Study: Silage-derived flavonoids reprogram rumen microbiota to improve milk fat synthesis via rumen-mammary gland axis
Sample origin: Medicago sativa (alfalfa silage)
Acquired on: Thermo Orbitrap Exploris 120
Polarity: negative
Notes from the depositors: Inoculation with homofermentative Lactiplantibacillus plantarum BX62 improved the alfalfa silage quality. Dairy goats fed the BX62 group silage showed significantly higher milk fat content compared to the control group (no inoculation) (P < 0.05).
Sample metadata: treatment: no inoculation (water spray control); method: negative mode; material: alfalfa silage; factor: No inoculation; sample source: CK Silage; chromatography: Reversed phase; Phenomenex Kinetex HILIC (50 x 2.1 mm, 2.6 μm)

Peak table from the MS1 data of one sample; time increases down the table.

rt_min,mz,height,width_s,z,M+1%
4.36,366.2400,1.2e6,4,-,-
4.36,541.1937,1.1e6,6,-,-
4.36,363.1926,1.1e6,3,-,-
4.36,577.2667,1.0e6,25,-,-
4.36,422.2893,3.8e6,5,1,29
4.36,263.0582,1.3e6,7,-,-
4.36,381.2628,1.3e6,6,-,-
4.36,621.4345,1.1e6,4,1,39
4.36,837.4442,1.0e6,7,2,99
4.36,942.0105,1.0e6,5,-,-
4.37,424.3051,5.3e6,4,1,25
4.37,981.4902,2.0e6,9,-,-
4.37,522.7706,1.3e6,5,-,-
4.37,513.3703,1.1e6,3,-,-
4.37,393.2398,1.1e6,6,-,-
4.38,537.4139,4.6e6,3,1,33
4.38,1041.4867,3.5e6,11,1,73
4.38,941.6056,1.5e6,4,1,70
4.38,1044.0439,1.2e6,5,2,203
4.38,1011.4729,1.1e6,7,1,55
4.38,591.7550,1.1e6,6,-,-
4.38,733.3775,1.0e6,6,1,54
4.38,289.1797,6.5e6,3,1,20
4.38,345.1821,4.5e6,4,1,25
4.38,269.1746,3.6e6,4,1,13
4.38,1043.5416,3.2e6,5,1,77
4.38,623.4504,1.7e6,5,-,-
4.39,349.2134,7.1e6,4,1,23
4.39,1057.4982,5.4e6,8,2,98
4.39,341.2319,1.7e6,5,-,-
4.40,313.0772,7.1e6,3,1,21
4.40,277.1797,3.8e6,4,1,17
4.40,339.2161,2.5e6,3,1,23
4.40,297.0460,1.6e6,2,-,-
4.40,376.2319,1.6e6,3,1,26
4.40,373.1487,1.5e6,8,-,-
4.40,397.2578,3.7e6,5,1,25
4.40,370.2580,2.4e6,4,1,20
4.40,299.1640,1.9e6,3,-,-
4.40,353.1589,1.3e6,6,-,-
4.40,1023.5111,1.3e6,8,1,66
4.41,617.2564,2.4e6,7,-,-
4.41,586.2426,1.1e6,6,-,-
4.42,941.4556,2.1e6,3,-,-
4.42,976.5108,1.4e6,3,2,101
4.42,350.2317,1.4e6,5,-,-
4.42,243.1954,1.2e6,3,-,-
4.42,501.3203,6.6e6,3,1,35
4.42,100.9331,5.4e6,35,-,-
4.42,233.1537,3.2e6,2,1,18
4.42,528.7388,2.2e6,8,2,34
4.42,564.2490,1.7e6,12,2,45
4.42,506.7431,1.7e6,8,-,-
4.42,141.0161,1.5e6,5,-,-
4.42,419.2452,1.2e6,7,-,-
4.43,316.2560,1.6e6,3,-,-
4.43,414.2740,1.3e6,3,-,-
4.43,247.1694,1.1e6,2,-,-
4.44,306.2057,2.6e6,7,1,24
4.44,1011.5204,2.1e6,4,1,73
4.44,394.2582,1.4e6,6,1,36
4.44,456.2738,2.5e6,6,-,-
4.44,533.3828,1.7e6,3,1,43
4.44,535.3984,1.7e6,5,1,40
4.44,405.2247,1.3e6,5,-,-
4.44,215.1640,1.2e6,3,-,-
4.44,583.3984,1.1e6,2,-,-
4.44,795.5388,1.1e6,2,1,79
4.44,607.4551,9.3e5,3,1,35
4.45,327.1719,5.1e6,5,1,22
4.45,375.2134,3.4e6,5,1,23
4.45,447.2372,2.6e6,4,-,-
4.45,733.3501,1.8e6,3,2,68
4.45,639.4447,1.4e6,13,-,-
4.45,473.2737,1.2e6,3,-,-
4.45,449.2533,1.2e6,4,-,-
4.45,537.3416,1.1e6,9,-,-
4.46,342.2267,4.0e6,10,1,19
4.46,458.2896,3.5e6,4,1,33
4.46,301.0342,3.1e6,9,-,-
4.46,337.2371,2.1e6,4,-,-
4.46,637.4295,2.1e6,12,-,-
4.46,73.3035,2.0e6,4,-,-
4.46,607.3957,1.0e6,4,1,48
4.46,337.2169,1.0e6,4,-,-
4.46,383.2420,5.9e6,4,1,25
4.46,356.2060,3.0e6,4,1,26
4.46,381.2261,2.6e6,5,1,25
4.46,266.1504,1.7e6,16,-,-
4.46,378.1871,1.4e6,4,-,-
4.46,457.2773,1.1e6,5,-,-
4.46,623.2489,9.1e5,3,-,-
4.47,339.2527,2.4e6,3,1,22
4.47,294.2314,1.6e6,3,-,-
4.47,351.1687,1.6e6,4,-,-
4.47,393.1358,1.4e6,3,-,-
4.47,487.2885,1.1e6,3,-,-
4.47,515.2508,1.0e6,7,-,-
4.47,331.0439,9.5e5,13,-,-
4.47,433.2342,1.3e6,10,-,-
4.47,483.3312,1.1e6,4,-,-
4.47,813.4609,1.1e6,4,1,53
4.47,463.1967,1.1e6,5,-,-
4.47,559.3243,1.1e6,4,1,53
4.47,331.1168,9.4e5,6,-,-
4.48,601.4086,2.6e6,3,1,38
4.48,625.4079,2.6e6,3,1,46
4.48,297.1513,1.9e6,19,-,-
4.48,273.1843,1.1e6,3,-,-
4.49,619.4191,7.2e6,3,1,39
4.49,463.2317,3.8e6,8,1,27
4.49,1089.6683,1.9e6,3,1,69
4.49,372.2012,1.9e6,3,-,-
4.49,331.2470,1.8e6,4,-,-
4.49,399.2371,1.3e6,3,-,-
4.49,171.1018,1.1e6,4,-,-
4.49,428.3363,1.0e6,4,-,-
4.49,405.2630,4.6e6,3,1,32
4.49,88.3842,1.3e6,2,-,-
4.49,183.1382,1.3e6,4,-,-
4.49,1105.6630,1.3e6,2,1,74
4.49,323.0218,1.2e6,6,-,-
4.49,365.2321,9.2e5,12,-,-
4.50,897.4823,1.9e6,4,1,49
4.50,391.2083,9.8e5,3,-,-
4.50,777.5963,9.4e5,2,1,60
4.51,519.3548,4.9e6,4,1,36
4.51,546.3739,3.0e6,4,1,32
4.51,448.2376,2.3e6,4,2,63
4.51,357.2633,2.3e6,3,1,25
4.51,281.2114,1.7e6,5,-,-
4.51,279.1957,1.5e6,5,-,-
4.51,223.1329,1.4e6,4,-,-
4.51,271.1901,1.1e6,4,-,-
4.51,622.4665,1.1e6,3,-,-
4.51,267.1957,1.0e6,7,-,-
4.51,539.3566,9.8e5,9,-,-
4.51,410.1926,9.6e5,9,-,-
4.51,409.2697,9.2e5,4,-,-
4.51,479.1937,3.9e6,14,1,25
4.51,606.4717,2.7e6,3,1,40
4.51,543.3998,2.0e6,4,1,32
4.51,563.2493,1.5e6,15,-,-
4.51,426.3210,9.9e5,4,-,-
4.52,189.2512,2.2e6,2,-,-
4.52,831.4276,2.0e6,4,1,44
4.53,375.2481,2.3e6,4,1,21
4.53,393.2263,1.7e6,3,-,-
4.53,171.1383,7.3e6,2,1,12
4.53,100.9331,7.1e6,7,-,-
4.53,354.2632,5.6e6,3,1,25
4.53,294.2424,3.8e6,6,-,-
4.53,521.2661,3.6e6,6,2,53
4.53,88.3845,3.0e6,4,-,-
4.53,332.2347,2.7e6,4,1,20
4.53,330.2191,2.0e6,4,-,-
4.53,390.2629,1.5e6,4,1,23
4.53,417.2628,1.2e6,4,-,-
4.53,88.4960,1.1e6,5,-,-
4.53,1043.5476,1.0e6,3,-,-
4.53,312.2530,9.6e5,3,-,-
4.54,1108.7106,1.3e6,3,1,70
4.55,608.4873,7.5e6,3,1,38
4.55,1037.5281,5.8e6,5,1,56
4.55,1091.6841,1.6e6,2,1,66
4.55,351.2292,4.6e6,3,1,17
4.55,385.2577,4.1e6,4,1,25
4.55,377.2292,2.4e6,8,1,23
4.55,358.2221,1.3e6,3,-,-
4.56,392.2789,7.6e6,4,1,31
4.56,635.4138,2.2e6,12,1,44
4.56,613.4428,2.1e6,3,1,43
4.56,185.1173,2.0e6,3,-,-
4.56,611.4866,1.6e6,2,1,42
4.56,408.2370,1.5e6,5,-,-
4.56,352.2475,1.5e6,3,-,-
4.56,1055.5395,1.4e6,4,2,78
4.56,73.8075,9.7e5,2,-,-
4.57,100.9331,7.3e6,2,-,-
4.57,809.4297,2.5e6,5,1,43
4.58,399.2732,3.7e6,3,1,21
4.58,1103.5144,2.4e6,5,1,63
4.59,645.3620,2.5e6,4,1,35
4.59,283.2269,1.8e6,5,-,-
4.59,396.2724,1.2e6,4,-,-
4.59,233.0842,4.5e6,7,-,-
4.59,405.2630,2.6e6,4,1,30
4.59,881.4138,1.9e6,5,1,50
4.59,221.1537,1.8e6,3,-,-
4.59,341.2684,1.2e6,3,-,-
4.60,600.2398,1.5e6,16,-,-
4.61,417.2395,6.7e6,4,1,26
4.61,362.2447,2.5e6,4,1,37
4.61,395.2415,2.2e6,4,1,26
4.61,925.5180,1.8e6,5,1,65
4.61,527.2296,1.1e6,6,2,65
4.61,444.2580,2.9e6,4,1,25
4.61,199.1329,1.3e6,5,-,-
4.62,909.4816,6.7e6,5,1,57
4.62,404.2783,4.3e6,4,1,29
4.62,402.2837,2.5e6,3,1,23
4.62,432.2950,2.5e6,3,1,24
4.62,355.2838,1.4e6,3,-,-
4.62,395.1800,1.4e6,9,-,-
4.62,367.2467,1.3e6,4,-,-
4.62,557.4390,1.0e6,3,-,-
4.62,600.7418,9.3e5,12,-,-
4.63,607.4551,6.2e6,3,1,46
4.63,277.2160,3.2e6,9,1,24
4.63,605.4401,2.6e6,3,1,39
4.63,623.4498,2.1e6,4,1,40
4.63,386.2895,1.9e6,4,1,28
4.63,469.2901,2.2e6,4,1,27
4.63,567.4603,1.3e6,4,1,40
4.63,411.2734,1.0e6,8,-,-
4.63,442.2724,1.0e6,3,-,-
4.64,283.2630,3.3e6,265,1,23
4.64,383.2791,1.6e6,4,-,-
4.64,281.2112,1.0e6,3,-,-
4.64,461.2889,9.4e5,5,-,-
4.65,250.1438,2.3e6,3,-,-
4.65,299.2209,1.4e6,4,-,-
4.65,166.0396,1.8e6,3,-,-
4.65,477.1254,1.5e6,2,1,27
4.66,422.2896,3.7e6,4,1,32
4.66,975.4681,3.6e6,5,1,57
4.66,939.9932,9.4e5,2,-,-
4.67,379.2833,1.8e6,6,-,-
4.67,621.2327,1.1e6,3,-,-
4.67,403.2506,6.2e6,3,1,22
4.67,411.1320,9.2e5,6,-,-
4.68,394.2947,3.9e6,4,1,27
4.68,621.4345,2.6e6,12,1,40
4.68,523.3620,1.7e6,6,-,-
4.68,435.2499,9.8e5,3,-,-
4.69,379.2454,4.1e6,5,1,25
4.69,133.0136,1.5e6,36,-,-
4.69,693.3462,1.2e6,6,1,47
4.69,72.9928,1.1e6,39,-,-
4.69,321.2420,7.2e6,3,1,25
4.69,617.4736,5.4e6,3,1,35
4.69,507.3674,1.4e6,4,1,38
4.69,415.1634,1.2e6,8,-,-
4.69,355.1999,1.2e6,4,-,-
4.69,491.3189,1.0e6,4,1,41
4.69,617.4029,1.0e6,22,-,-
4.69,441.2625,9.6e5,2,-,-
4.69,477.3050,9.1e5,4,-,-
4.70,275.2003,4.9e6,3,1,22
4.70,360.2372,2.3e6,3,-,-
4.70,319.2261,1.6e6,4,-,-
4.70,74.3114,1.5e6,3,-,-
4.70,515.2512,9.2e5,7,-,-
4.71,387.2733,5.2e6,4,1,23
4.71,345.0242,1.3e6,8,-,-
4.71,569.4758,1.2e6,4,-,-
4.71,385.2939,9.3e5,4,-,-
4.71,392.2778,1.1e6,4,-,-
4.72,438.2632,2.8e6,4,1,34
4.72,903.4883,2.0e6,2,1,52
4.72,931.6468,1.1e6,3,1,40
4.72,279.2318,9.9e5,39,-,-
4.73,640.5131,2.3e6,3,1,40
4.73,411.2853,1.3e6,4,-,-
4.73,405.2588,3.0e6,3,1,20
4.73,397.2578,2.7e6,4,1,21
4.73,380.2361,2.4e6,3,1,20
4.73,654.5291,2.1e6,2,1,45
4.73,356.2787,1.6e6,6,1,26
4.73,588.4746,1.6e6,14,-,-
4.73,283.2269,1.5e6,3,-,-
4.73,668.2338,1.2e6,5,1,41
4.73,465.2477,9.2e5,9,-,-
4.74,419.2746,5.1e6,3,1,26
4.74,416.2998,2.0e6,3,-,-
4.74,481.2095,1.9e6,7,1,27
4.74,471.3065,1.8e6,4,1,28
4.74,641.2160,1.7e6,5,1,43
4.74,466.2790,1.4e6,4,-,-
4.74,342.2631,1.4e6,2,-,-
4.74,780.4223,1.4e6,6,-,-
4.74,368.2786,1.2e6,4,-,-
4.74,369.2631,1.2e6,4,-,-
4.74,444.2856,9.4e5,5,1,47
4.75,446.3109,1.1e6,4,1,32
4.75,627.2203,9.5e5,4,1,41
4.75,618.5076,9.5e5,3,1,35
4.75,503.2750,9.1e5,4,-,-
4.75,285.2423,6.2e6,3,1,18
4.75,299.2214,1.6e6,3,-,-
4.76,383.2539,1.6e6,3,-,-
4.76,410.2891,1.3e6,3,-,-
4.76,343.2838,1.3e6,4,1,24
4.76,616.4944,9.2e5,4,1,39
4.77,117.0188,4.4e6,35,-,-
4.77,449.2851,3.1e6,3,1,24
4.77,779.4192,2.6e6,6,-,-
4.77,921.4824,1.6e6,6,1,61
4.77,647.3775,1.5e6,7,1,41
4.77,386.2892,1.3e6,3,-,-
4.77,365.2318,4.5e6,5,1,24
4.77,517.3881,4.1e6,3,1,38
4.77,456.2740,2.1e6,4,1,32
4.77,669.3754,1.3e6,5,1,41
4.78,354.2634,2.7e6,4,1,23
4.78,675.3360,2.1e6,11,1,39
4.78,349.2136,2.0e6,5,1,20
4.78,445.3670,2.0e6,8,1,42
4.78,410.2530,1.8e6,5,1,29
4.78,253.1061,1.3e6,7,-,-
4.78,433.2573,1.1e6,3,1,27
4.79,610.4585,4.6e6,9,1,39
4.79,793.4364,2.1e6,6,1,54
4.79,307.2266,1.1e6,6,-,-
4.79,75.2619,9.2e5,2,-,-
4.79,637.4775,2.2e6,9,1,45
4.79,426.2840,1.5e6,5,1,28
4.79,186.1128,1.4e6,5,-,-
4.79,414.2842,1.1e6,3,1,25
4.79,450.2617,9.1e5,3,1,36
4.80,634.5027,1.0e6,7,-,-
4.81,362.2685,4.3e6,3,1,24
4.81,398.2452,2.8e6,3,1,23
4.81,291.1956,2.2e6,5,1,23
4.81,425.2657,1.4e6,3,-,-
4.81,550.2322,1.0e6,8,2,71
4.81,337.1416,2.1e6,2,1,22
4.81,616.2535,1.4e6,11,2,62
4.81,694.3238,1.3e6,3,1,44
4.81,401.2451,1.0e6,3,-,-
4.81,396.9186,9.5e5,8,-,-
4.81,424.3048,9.2e5,5,-,-
4.82,365.2682,5.7e6,3,1,25
4.82,603.4246,5.4e6,9,-,-
4.82,398.2896,3.2e6,5,1,20
4.82,323.2580,2.9e6,3,1,17
4.82,301.1649,2.6e6,2,1,14
4.82,361.1858,2.1e6,2,1,20
4.82,468.2949,2.1e6,5,-,-
4.82,321.2422,1.9e6,4,1,24
4.82,691.4643,9.4e5,5,1,38
4.83,374.2452,2.1e6,3,1,24
4.84,398.9158,9.8e5,7,-,-
4.84,396.3103,5.4e6,4,1,24
4.84,604.4280,2.2e6,8,-,-
4.84,663.3726,1.5e6,7,-,-
4.84,404.2559,1.3e6,3,1,33
4.84,639.4018,1.0e6,7,-,-
4.85,333.2188,5.0e6,2,1,24
4.85,551.4299,2.3e6,2,1,43
4.85,699.3336,1.7e6,5,1,38
4.85,505.3516,1.5e6,5,1,49
4.85,619.2544,1.2e6,2,1,30
4.85,182.9878,1.2e6,33,-,-
4.85,595.4919,1.1e6,2,-,-
4.86,442.2946,6.7e6,4,1,31
4.86,75.3737,1.2e6,6,-,-
4.86,825.4258,9.6e5,8,1,54
4.87,597.5080,3.8e6,2,1,41
4.87,75.2622,3.3e6,6,-,-
4.87,449.3255,2.7e6,3,1,32
4.87,447.2735,1.5e6,4,1,27
4.88,265.0741,2.2e6,10,-,-
4.88,446.3024,1.8e6,4,1,45
4.88,191.0188,1.3e6,50,-,-
4.88,446.8922,1.0e6,9,-,-
4.88,315.2527,6.5e6,4,1,25
4.88,240.0575,5.4e6,3,-,-
4.88,847.4974,5.3e6,3,1,64
4.88,551.1460,3.1e6,3,1,45
4.88,524.1099,3.0e6,3,1,42
4.88,389.2892,2.4e6,3,1,31
4.88,761.3795,1.6e6,2,1,76
4.88,362.2544,1.3e6,3,-,-
4.89,165.0401,5.6e6,3,-,-
4.89,1095.4726,4.7e6,2,1,73
4.89,501.0854,4.7e6,3,1,30
4.89,224.0262,4.2e6,3,-,-
4.89,241.0554,3.8e6,3,-,-
4.89,225.0243,3.1e6,3,-,-
4.89,527.2148,2.9e6,11,1,26
4.89,279.1953,2.8e6,4,1,20
4.89,473.3218,2.1e6,4,1,30
4.89,610.2286,1.2e6,4,1,39
4.89,583.2096,2.4e6,4,1,34
4.89,367.2472,2.3e6,4,1,20
4.89,379.2140,2.1e6,7,1,21
4.89,343.2837,1.3e6,5,1,22
4.89,389.1800,1.2e6,8,-,-
4.89,637.2637,9.1e5,4,-,-
4.90,376.2607,3.8e6,3,1,26
4.90,251.0948,3.2e6,7,-,-
4.90,605.4400,2.6e6,12,1,50
4.90,229.1798,2.1e6,4,-,-
4.90,417.2627,1.3e6,3,1,38
4.90,403.2799,9.4e5,2,-,-
4.91,225.1850,4.2e6,3,1,15
4.91,386.2530,1.1e6,14,-,-
4.92,269.2111,4.0e6,3,1,21
4.92,303.0134,2.4e6,8,1,19
